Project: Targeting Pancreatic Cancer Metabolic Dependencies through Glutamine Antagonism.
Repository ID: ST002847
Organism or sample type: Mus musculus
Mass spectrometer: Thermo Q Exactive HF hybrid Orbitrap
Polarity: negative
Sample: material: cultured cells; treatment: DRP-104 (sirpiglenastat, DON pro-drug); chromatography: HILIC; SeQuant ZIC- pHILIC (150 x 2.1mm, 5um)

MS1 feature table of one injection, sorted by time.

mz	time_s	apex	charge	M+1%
78.0535	652	5.4e4	-	-
121.9671	652	5.1e4	-	-
78.0078	652	4.9e4	-	-
293.9771	652	4.7e4	-	-
98.9475	652	4.3e4	-	-
152.8708	652	4.2e4	-	-
221.0465	652	4.1e4	-	-
214.9172	652	3.3e4	-	-
129.0179	652	3.3e4	-	-
607.1312	652	3.3e4	-	-
241.0284	652	3.3e4	-	-
78.0351	652	3.2e4	-	-
121.9338	652	3.1e4	-	-
121.9233	653	1.9e5	-	-
118.0261	653	1.7e5	-	-
131.0336	653	1.5e5	-	-
121.9443	653	1.3e5	-	-
78.0305	653	1.2e5	-	-
142.0246	653	1.2e5	-	-
78.0411	653	1.1e5	-	-
118.0736	653	1.1e5	-	-
243.0265	653	9.6e4	-	-
159.0647	653	9.2e4	-	-
170.9644	653	7.3e4	-	-
187.0963	653	7.2e4	-	-
173.0810	653	7.2e4	-	-
78.0195	653	6.5e4	-	-
152.9943	653	6.2e4	-	-
166.0379	653	6.0e4	-	-
127.9824	653	4.8e4	-	-
214.3500	653	3.8e4	-	-
260.9795	653	3.6e4	-	-
78.0152	653	3.6e4	-	-
352.0267	653	3.5e4	-	-
164.0704	653	3.4e4	-	-
215.7174	653	3.4e4	-	-
121.9377	653	3.2e4	-	-
487.8682	653	3.0e4	-	-
145.0606	653	2.9e4	-	-
121.8952	653	2.9e4	-	-
487.5084	653	2.9e4	-	-
138.0183	653	2.8e4	-	-
242.1464	655	1.8e5	-	-
121.9242	655	1.6e5	-	-
87.0075	655	1.5e5	-	-
145.0492	655	1.5e5	-	-
78.0312	655	1.1e5	-	-
75.0075	655	1.1e5	-	-
177.0394	655	9.5e4	-	-
159.0654	655	8.2e4	-	-
88.0027	655	6.2e4	-	-
116.0343	655	5.7e4	-	-
187.0609	655	5.3e4	-	-
121.9352	655	5.3e4	-	-
152.9950	655	5.2e4	-	-
258.9815	655	5.1e4	-	-
112.9979	655	5.1e4	-	-
241.0710	655	5.0e4	-	-
143.0340	655	4.9e4	-	-
157.0491	655	4.8e4	-	-
78.0373	655	4.7e4	-	-
417.1777	655	4.7e4	-	-
214.2890	655	4.2e4	-	-
142.0498	655	4.2e4	-	-
68.9945	655	4.1e4	-	-
185.0807	655	4.0e4	-	-
73.0283	655	3.8e4	-	-
215.7792	655	3.8e4	-	-
87.0438	655	3.7e4	-	-
121.9410	655	3.5e4	-	-
98.0233	655	3.5e4	-	-
124.9995	655	2.8e4	-	-
479.1158	656	1.9e5	1	25
282.0643	656	1.4e5	-	-
121.9464	656	1.2e5	-	-
121.9019	656	1.2e5	-	-
78.0201	656	1.1e5	-	-
96.9857	656	1.1e5	-	-
78.0436	656	1.1e5	-	-
162.8381	656	9.8e4	-	-
160.8410	656	9.2e4	-	-
226.0475	656	8.8e4	-	-
165.9781	656	7.6e4	-	-
307.0591	656	6.8e4	-	-
96.9518	656	6.4e4	-	-
157.0498	656	6.0e4	-	-
170.9661	656	5.6e4	-	-
303.2319	656	5.4e4	-	-
162.0750	656	5.3e4	-	-
78.0546	656	4.8e4	-	-
171.0650	656	4.5e4	-	-
172.0085	656	4.3e4	-	-
167.8354	656	4.3e4	-	-
121.9292	656	4.1e4	-	-
350.0300	656	4.1e4	-	-
129.0374	656	4.0e4	-	-
129.0542	656	3.6e4	-	-
157.0606	656	3.5e4	-	-
121.9397	656	3.4e4	-	-
305.2475	656	3.3e4	-	-
309.2788	656	3.2e4	-	-
154.8680	656	2.9e4	-	-
318.0409	656	2.9e4	-	-
165.0393	658	1.8e5	-	-
383.0988	658	1.1e5	-	-
78.0433	658	1.1e5	-	-
136.8902	658	6.1e4	-	-
116.0338	658	5.6e4	-	-
191.0186	658	5.4e4	-	-
322.0936	658	5.1e4	-	-
187.0599	658	4.7e4	-	-
169.8328	658	4.6e4	-	-
173.0445	658	4.3e4	-	-
121.8802	658	4.2e4	-	-
305.1027	658	4.0e4	-	-
78.0372	658	3.4e4	-	-
176.0556	658	3.1e4	-	-
217.0705	658	3.0e4	-	-
143.1065	658	3.0e4	-	-
156.0291	658	2.9e4	-	-
116.8980	658	2.7e4	-	-
298.1132	659	1.4e5	-	-
306.0992	659	1.3e5	-	-
197.8069	659	1.0e5	-	-
121.9261	659	9.8e4	-	-
78.0322	659	7.3e4	-	-
78.0210	659	6.7e4	-	-
218.0772	659	6.2e4	-	-
382.1023	659	3.3e4	-	-
147.0284	659	3.3e4	-	-
110.0709	659	2.9e4	-	-
164.0712	659	2.8e4	-	-
174.0979	659	2.6e4	-	-
134.8935	661	1.5e5	-	-
154.0260	661	1.4e5	-	-
121.9475	661	9.0e4	-	-
78.0425	661	8.1e4	-	-
195.8101	661	7.3e4	-	-
100.0552	661	6.0e4	-	-
195.9990	661	6.0e4	-	-
603.1561	661	5.4e4	-	-
199.8041	661	4.6e4	-	-
111.0077	661	4.2e4	-	-
77.0273	661	3.3e4	-	-
78.0536	661	3.2e4	-	-
203.0551	661	3.0e4	-	-
297.2427	661	2.7e4	-	-
112.9844	662	1.1e5	-	-
121.9030	662	9.4e4	-	-
121.9273	662	8.4e4	-	-
121.9494	662	7.7e4	-	-
93.0444	662	6.0e4	-	-
96.9858	662	4.3e4	-	-
387.1636	662	4.2e4	-	-
176.0086	662	3.7e4	-	-
118.0789	662	3.2e4	-	-
245.0939	662	2.9e4	-	-
113.0231	664	7.6e4	-	-
215.0100	664	4.5e4	-	-
112.0503	664	3.7e4	-	-
496.1587	664	2.9e4	-	-
347.0517	664	2.8e4	-	-
181.0276	665	1.1e5	-	-
404.0129	665	6.8e4	-	-
72.0079	665	6.0e4	-	-
78.0447	665	5.1e4	-	-
78.0332	665	5.0e4	-	-
78.0224	665	5.0e4	-	-
78.0336	665	4.8e4	-	-
329.1231	665	4.4e4	-	-
279.2318	665	4.3e4	-	-
188.0199	665	4.1e4	-	-
134.0457	665	4.0e4	-	-
406.0211	665	2.7e4	-	-
171.0657	665	2.6e4	-	-
540.0521	666	1.5e5	1	16
163.0356	666	1.2e5	-	-
662.0997	666	1.1e5	1	21
424.0315	666	9.3e4	-	-
154.0273	666	8.5e4	-	-
181.0281	666	7.5e4	-	-
78.0217	666	6.1e4	-	-
134.8363	666	5.0e4	-	-
132.8394	666	4.6e4	-	-
157.1223	666	4.6e4	-	-
221.0310	666	3.5e4	-	-
344.1448	666	2.9e4	-	-
693.1160	666	2.8e4	-	-
139.0057	667	1.3e5	-	-
88.0240	667	9.3e4	-	-
94.9624	667	8.4e4	-	-
88.0540	669	9.8e4	-	-
94.9959	669	8.5e4	-	-
89.0414	669	5.0e4	-	-
166.0916	669	3.3e4	-	-
382.5490	670	1.4e5	-	-
145.0497	670	4.4e4	-	-
383.0502	670	3.1e4	-	-
254.6972	670	2.9e4	-	-
121.9232	671	6.3e4	-	-
